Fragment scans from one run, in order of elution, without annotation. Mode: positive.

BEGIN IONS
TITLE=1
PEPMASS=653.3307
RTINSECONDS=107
180.9887 6
292.0575 5
333.1129 5
339.2101 8
457.1483 5
622.0310 9
634.3730 7
653.3328 100
END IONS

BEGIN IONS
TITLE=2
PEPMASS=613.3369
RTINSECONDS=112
110.0717 5
120.0868 3
252.0694 3
303.0463 11
327.1546 3
335.1627 4
554.2375 3
591.6947 3
613.3369 100
END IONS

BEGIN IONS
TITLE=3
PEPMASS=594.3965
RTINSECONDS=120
97.0272 9
97.0564 4
145.0483 5
149.0941 4
161.1341 24
164.1498 5
185.1308 5
189.1565 5
255.2101 45
256.2105 15
273.2241 7
335.1576 6
435.2759 41
436.2807 8
519.3359 5
547.3602 4
576.3908 100
577.3928 40
578.3979 9
594.3971 20
END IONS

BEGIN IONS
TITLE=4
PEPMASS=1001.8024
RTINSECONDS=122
101.0756 7
120.0636 6
120.0769 8
133.0615 9
136.0741 100
137.0788 10
181.0613 7
181.0975 8
209.0607 9
219.1364 14
223.1103 9
227.0647 13
244.0945 12
299.1351 5
381.2859 5
405.0512 6
444.2590 9
445.2539 6
622.0262 9
919.5375 6
968.9935 5
973.4521 7
980.7140 6
991.9747 7
992.3848 8
992.8080 7
993.8077 6
996.2086 6
997.5865 10
998.7905 6
END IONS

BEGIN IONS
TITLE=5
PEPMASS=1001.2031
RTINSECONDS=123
129.0993 7
133.0593 8
136.0758 100
181.0965 6
217.1145 5
227.1256 5
244.1017 8
245.0896 6
299.1428 7
622.0280 5
723.3010 5
907.2490 5
940.7784 5
963.2398 5
978.3227 5
998.0228 5
END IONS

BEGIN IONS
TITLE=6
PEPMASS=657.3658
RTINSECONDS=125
90.9500 2
110.0713 4
146.9051 2
177.0536 2
189.0656 2
319.3912 2
334.1503 2
441.0104 2
602.0266 2
657.3685 100
END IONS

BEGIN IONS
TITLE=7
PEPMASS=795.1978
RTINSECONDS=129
110.0708 52
111.0734 6
155.0829 7
167.1269 4
181.1124 7
213.0900 6
235.1195 6
236.0650 4
263.1390 100
264.1420 17
280.1445 4
283.1389 7
310.1400 21
311.1340 20
322.1493 4
350.1476 12
367.1633 5
382.1788 6
395.1662 6
400.2031 5
415.2099 5
418.2072 6
421.1838 8
443.2052 9
464.2115 11
492.2185 11
528.2455 4
580.2690 4
621.2764 5
655.2850 7
705.3511 7
711.9360 5
713.9290 5
729.9312 6
792.3406 6
793.3436 7
END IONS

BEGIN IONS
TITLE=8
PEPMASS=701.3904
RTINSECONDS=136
339.2140 8
540.3027 4
622.0253 13
623.0223 6
644.0147 19
645.0455 5
701.3919 100
END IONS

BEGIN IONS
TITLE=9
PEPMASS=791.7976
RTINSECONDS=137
110.0710 44
155.0810 7
209.1031 8
213.0883 8
225.0967 5
235.1188 6
238.1519 4
263.1385 100
264.1429 17
273.1353 4
280.1383 4
283.1380 6
310.1410 15
311.1377 13
350.1493 9
352.1329 4
372.1685 6
382.1761 5
383.1849 4
400.2016 7
415.2046 4
421.1829 6
443.2070 6
464.2141 14
474.2036 4
492.2195 4
527.7357 5
528.2447 6
577.2791 6
577.7673 5
580.2556 5
634.2952 5
655.2845 8
695.2995 4
729.9401 5
764.3520 5
END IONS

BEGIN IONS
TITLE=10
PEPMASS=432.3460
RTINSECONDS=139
112.0750 16
124.1134 6
149.0950 4
161.1332 12
162.1352 3
255.2126 13
256.2143 5
273.0760 7
273.2207 26
274.2260 3
414.3372 100
415.3393 37
416.3432 3
432.3479 10
END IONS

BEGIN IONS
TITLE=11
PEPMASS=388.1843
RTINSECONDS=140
101.0254 5
105.0682 12
112.0882 10
121.0631 6
123.0453 8
133.0648 62
134.0666 16
145.0126 5
149.0270 5
149.0620 6
151.0387 7
163.0747 7
173.0520 6
191.0352 7
191.0718 100
192.0719 13
203.0658 5
204.0637 7
215.0769 7
216.0653 10
221.0880 8
229.0744 5
233.0899 9
250.1150 5
311.1252 6
314.2399 5
337.1189 5
353.1445 19
353.9560 6
370.1653 6
371.1635 10
388.1856 50
END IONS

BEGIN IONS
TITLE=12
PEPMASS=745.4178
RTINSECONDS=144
126.0324 6
133.0584 5
325.0634 6
573.2026 6
602.0222 12
745.4223 100
END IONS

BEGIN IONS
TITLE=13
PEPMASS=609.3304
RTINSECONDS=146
84.0807 6
123.0426 14
129.1045 6
136.0734 6
165.0569 8
222.1123 100
223.1152 13
255.2051 8
260.0614 6
293.1874 15
301.0697 37
302.0816 12
371.1954 8
388.2229 5
427.2690 10
463.0891 15
592.3831 27
593.3823 8
609.3321 70
END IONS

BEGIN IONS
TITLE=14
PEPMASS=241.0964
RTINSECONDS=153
145.0619 7
154.0662 21
168.0580 12
172.0856 12
180.0671 7
181.0747 100
182.0760 12
198.0686 8
199.0885 79
200.0864 12
229.0739 6
END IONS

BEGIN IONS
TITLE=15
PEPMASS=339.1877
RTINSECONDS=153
136.0735 42
164.0718 100
165.0734 13
182.0831 6
185.9962 4
END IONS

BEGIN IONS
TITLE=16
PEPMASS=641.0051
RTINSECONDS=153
99.9971 5
125.9883 5
145.0168 5
309.9463 6
337.2051 7
435.9826 8
518.0049 12
540.0071 8
541.9952 7
582.0255 8
602.0250 100
603.0290 12
637.9718 6
END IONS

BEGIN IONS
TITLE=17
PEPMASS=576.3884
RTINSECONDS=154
157.0992 6
225.1482 6
251.0908 4
253.1926 24
254.1893 5
296.1192 5
321.2096 5
337.1998 5
339.2164 9
396.3212 5
556.3611 6
558.3799 10
559.3850 11
568.4244 4
576.3934 100
END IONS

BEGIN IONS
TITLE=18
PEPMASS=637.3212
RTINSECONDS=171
105.0649 3
255.1950 3
271.1401 4
337.2066 3
343.1655 40
344.1732 100
345.1814 21
346.1765 4
468.2415 3
469.2609 15
470.2498 4
512.2379 15
513.2369 5
602.0316 15
633.8456 4
637.3198 20
END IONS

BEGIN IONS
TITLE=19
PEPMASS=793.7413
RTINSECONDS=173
101.0727 13
115.0838 8
169.1320 8
171.0551 6
171.1174 11
175.1169 6
183.1520 19
185.0921 17
186.0587 9
187.0752 6
197.1321 7
203.0657 11
211.1433 33
213.0872 100
214.0894 12
230.1142 6
231.0703 8
242.1482 6
256.1232 6
284.1257 29
285.1339 6
311.0981 7
339.2058 29
340.2057 16
410.2274 7
425.1249 10
427.1416 7
436.2578 6
514.1804 15
540.0031 9
602.0277 14
623.0153 9
691.9200 8
716.7387 6
729.9265 8
731.9304 7
END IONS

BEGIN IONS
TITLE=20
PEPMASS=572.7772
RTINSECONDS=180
97.0277 45
107.0870 26
114.0920 26
120.0807 38
122.0988 31
124.1114 41
126.1277 35
131.0861 47
143.0898 44
145.1003 28
147.1179 31
149.0952 38
163.1060 37
173.1301 31
185.9620 31
197.1292 28
201.0515 28
213.1660 27
214.1737 32
253.1969 100
255.2124 81
273.2316 31
275.9944 31
311.1974 28
365.9803 26
414.3407 47
472.2454 27
474.3458 43
475.3532 43
509.1418 34
542.7667 45
543.2724 29
558.3752 67
END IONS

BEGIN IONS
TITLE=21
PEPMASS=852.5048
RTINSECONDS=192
850.4963 17
852.5114 100
END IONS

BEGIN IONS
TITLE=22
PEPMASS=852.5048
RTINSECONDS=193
850.4969 4
852.5123 100
END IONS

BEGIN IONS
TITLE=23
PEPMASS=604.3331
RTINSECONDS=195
97.0303 4
109.0270 5
133.0873 14
165.0647 4
166.0875 6
167.0710 5
174.1034 5
177.0905 7
177.1118 22
178.1201 9
199.0920 7
233.0636 5
255.2078 5
287.1516 5
291.0382 5
321.2196 5
337.2175 6
339.2233 20
340.2283 7
357.2520 4
398.3480 4
405.2647 7
435.2227 5
481.2717 6
525.2825 6
537.1381 4
574.3528 5
601.8394 5
604.3373 100
END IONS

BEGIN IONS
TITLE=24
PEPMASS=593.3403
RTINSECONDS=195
89.0517 8
128.1023 4
133.0559 9
133.0828 16
141.0279 5
144.0775 5
166.0813 10
177.1132 9
199.0922 4
211.0877 4
221.1404 9
265.1695 5
285.1598 5
286.1745 4
316.1158 4
317.1228 4
327.1683 4
331.1727 5
335.1646 4
339.2292 5
343.1660 19
344.1290 4
344.1698 13
345.0750 5
345.1812 54
346.1865 16
398.3420 5
467.2401 5
468.1758 4
468.2481 100
469.2544 39
470.2622 36
471.2790 8
551.2941 4
575.3787 4
591.3193 10
END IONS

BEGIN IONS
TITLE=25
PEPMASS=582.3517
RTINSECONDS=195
89.0629 6
133.0875 3
161.1353 8
162.1360 7
255.2100 12
256.2131 17
257.2152 3
435.2809 3
558.0076 4
561.3990 12
562.3978 5
578.4041 4
579.2783 4
579.4074 100
580.4113 51
END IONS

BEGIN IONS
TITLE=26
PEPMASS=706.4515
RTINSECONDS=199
139.0443 2
177.0540 2
177.1100 2
222.1076 2
351.1299 2
597.2030 2
602.0240 3
622.0306 2
644.0123 3
704.4377 17
706.4534 100
END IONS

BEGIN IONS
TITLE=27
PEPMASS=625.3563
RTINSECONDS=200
393.9732 3
468.2509 6
475.9983 3
477.9922 6
540.0092 15
541.0119 4
558.0182 5
593.3353 4
622.0323 100
623.0353 31
END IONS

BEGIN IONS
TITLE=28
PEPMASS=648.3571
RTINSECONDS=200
89.0603 3
133.0854 11
166.0932 3
177.1113 13
188.1119 2
232.0954 2
238.0901 2
243.1238 2
245.0370 2
251.0915 3
283.1787 3
287.1491 2
331.1675 3
337.1827 3
375.1938 2
437.2241 2
463.2565 3
507.2836 2
522.2660 2
523.2783 2
551.3127 2
569.3159 3
615.3233 3
645.3737 4
645.8683 2
646.3645 3
648.3649 100
END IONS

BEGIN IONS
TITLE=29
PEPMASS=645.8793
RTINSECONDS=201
89.0607 23
131.0726 20
133.0877 69
144.0780 21
175.0964 10
177.1136 100
188.0981 9
199.1242 12
210.1221 14
221.1413 34
222.1425 8
243.1281 9
283.1734 8
287.1448 11
309.1892 12
331.1757 9
349.1945 9
435.1682 9
479.2406 8
525.2972 9
569.3202 9
595.3362 15
614.3578 11
644.0116 28
END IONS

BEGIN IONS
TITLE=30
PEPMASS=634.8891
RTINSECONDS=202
89.0590 10
98.9806 5
126.0926 6
133.0869 50
138.1315 7
148.0795 5
161.0561 5
177.1122 38
219.1218 5
221.1370 20
287.1525 6
321.1942 6
345.1879 7
383.1283 27
384.1373 19
385.1447 7
398.0938 9
401.1426 67
402.1378 10
405.1366 6
420.2352 5
463.2101 5
464.2196 8
470.2653 9
508.2152 100
509.2155 17
523.2717 5
524.1960 8
526.2267 11
551.3129 6
576.3959 9
595.3489 14
596.3684 6
613.3463 5
622.0294 15
633.2972 32
END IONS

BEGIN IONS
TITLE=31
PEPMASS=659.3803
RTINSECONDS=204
87.0449 10
89.0604 34
133.0851 100
134.0923 9
144.0748 16
166.0965 6
177.1131 81
178.1159 12
188.1047 8
189.1049 7
199.0956 13
207.0683 5
221.1405 25
239.1487 11
243.1174 5
265.1570 5
283.1779 7
331.0823 5
347.1636 6
375.2000 6
430.3320 7
431.3323 6
479.2495 5
481.2549 5
508.2168 6
525.2927 5
551.3074 6
567.3052 6
582.0181 5
595.3318 7
602.0281 14
641.1856 5
657.3723 5
END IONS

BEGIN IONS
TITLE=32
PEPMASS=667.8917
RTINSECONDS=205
87.0426 15
89.0618 43
102.0676 17
117.0981 17
122.0633 18
123.0325 16
133.0854 69
134.0940 21
177.1138 90
183.1065 15
208.0866 16
215.1056 14
221.1449 17
243.1230 23
254.1483 14
277.0983 15
283.1765 20
284.1472 16
309.1942 17
338.1612 18
419.2256 19
430.3333 20
436.1722 19
437.2376 17
463.0981 14
481.2798 15
508.2128 22
508.2852 14
514.1422 14
540.0046 19
569.3217 16
602.0182 30
619.2254 15
622.0289 100
623.0414 33
667.8819 27
END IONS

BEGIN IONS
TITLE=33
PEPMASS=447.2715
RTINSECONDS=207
89.0596 3
100.0755 3
128.0719 25
133.0896 4
140.1086 3
161.1322 4
255.2101 5
273.2243 4
430.3340 100
431.3372 21
END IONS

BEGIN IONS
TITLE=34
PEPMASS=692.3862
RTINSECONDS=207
89.0608 3
133.0853 11
144.0769 5
166.0892 4
177.1127 9
188.1096 1
199.0932 2
221.1400 3
223.1208 1
283.1778 2
435.2262 1
455.9900 2
463.2522 1
477.9893 2
499.9928 2
520.0024 2
525.2883 1
540.0117 5
582.0327 1
602.0231 5
622.0295 4
657.3683 1
683.3967 2
689.3795 5
689.9034 3
690.3831 2
692.3932 100
END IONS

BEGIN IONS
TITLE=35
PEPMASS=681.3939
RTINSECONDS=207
89.0600 29
113.0621 9
117.0862 6
122.0653 5
133.0854 100
134.0918 6
135.0990 7
144.0752 6
177.1138 61
188.1062 12
199.0959 7
199.1364 6
201.1131 5
221.0827 8
221.1388 45
266.1863 6
283.1775 16
287.1506 10
309.1903 11
331.1787 6
375.2066 8
391.2071 6
398.0932 6
415.2529 6
419.2281 6
479.2614 6
523.2710 6
524.2839 7
525.2891 8
551.3010 7
611.3316 6
613.3243 6
622.0355 5
639.3523 5
END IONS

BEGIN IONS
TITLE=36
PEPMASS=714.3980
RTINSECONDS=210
89.0601 6
117.0887 2
133.0870 23
144.0772 4
166.0926 4
173.1310 2
177.1146 11
178.1130 3
181.0602 2
188.1054 2
221.1382 6
222.1484 2
232.1318 4
243.1210 2
251.0929 6
283.1667 2
309.1938 2
595.3188 2
711.3980 6
711.9080 7
712.3868 2
712.4150 3
714.4075 100
END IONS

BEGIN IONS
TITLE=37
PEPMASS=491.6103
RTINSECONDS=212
89.0607 38
90.0623 12
105.0725 11
133.0857 93
144.0746 26
152.0587 11
177.1142 100
178.1132 13
188.1035 18
193.0689 15
196.0911 11
199.0936 12
207.0541 14
221.1407 49
233.0733 17
251.0833 21
277.0954 20
321.1274 15
331.1707 20
347.1634 11
349.1888 13
365.1545 20
391.1963 19
393.2162 13
419.2224 11
435.2153 13
437.2452 14
472.3440 95
473.3488 37
481.2620 13
END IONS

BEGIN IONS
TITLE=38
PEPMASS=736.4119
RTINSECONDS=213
89.0580 7
90.0650 3
102.0702 3
133.0865 26
151.0790 3
168.1032 3
177.1116 22
197.0533 2
203.1244 3
210.1198 4
221.1397 12
233.0852 3
254.1385 2
267.1034 3
309.1933 5
331.1795 3
347.1463 2
375.2016 3
430.3386 6
437.2499 2
463.2516 2
540.0023 3
583.2750 2
733.3950 4
734.2968 3
736.4177 100
END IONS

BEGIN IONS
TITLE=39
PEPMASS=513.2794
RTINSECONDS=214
89.0605 31
90.0662 20
133.0858 91
163.0290 16
177.1134 51
188.1079 25
189.0450 32
207.0554 33
221.1409 17
233.0690 58
240.1147 32
251.0810 37
277.0967 63
283.1767 25
309.1998 16
321.1272 25
365.1477 20
481.2632 18
511.2734 38
511.6218 53
513.2866 100
END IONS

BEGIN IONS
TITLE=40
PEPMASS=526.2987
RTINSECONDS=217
89.0608 28
133.0870 100
144.0768 40
166.0923 17
174.0782 17
177.1133 83
188.1084 24
189.0445 20
196.0916 19
207.0565 41
218.1011 24
221.1420 32
233.0718 40
251.0819 42
259.0853 20
262.1258 18
277.0996 46
321.1214 22
331.1780 19
435.2209 18
526.2930 70
END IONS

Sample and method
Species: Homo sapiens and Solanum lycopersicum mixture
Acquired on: maXis
Study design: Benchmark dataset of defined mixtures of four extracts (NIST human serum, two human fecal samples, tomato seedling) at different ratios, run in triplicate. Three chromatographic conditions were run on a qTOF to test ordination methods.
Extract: 70/30 methanol/water, SPE Oasis HLB
Serum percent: 40
Material: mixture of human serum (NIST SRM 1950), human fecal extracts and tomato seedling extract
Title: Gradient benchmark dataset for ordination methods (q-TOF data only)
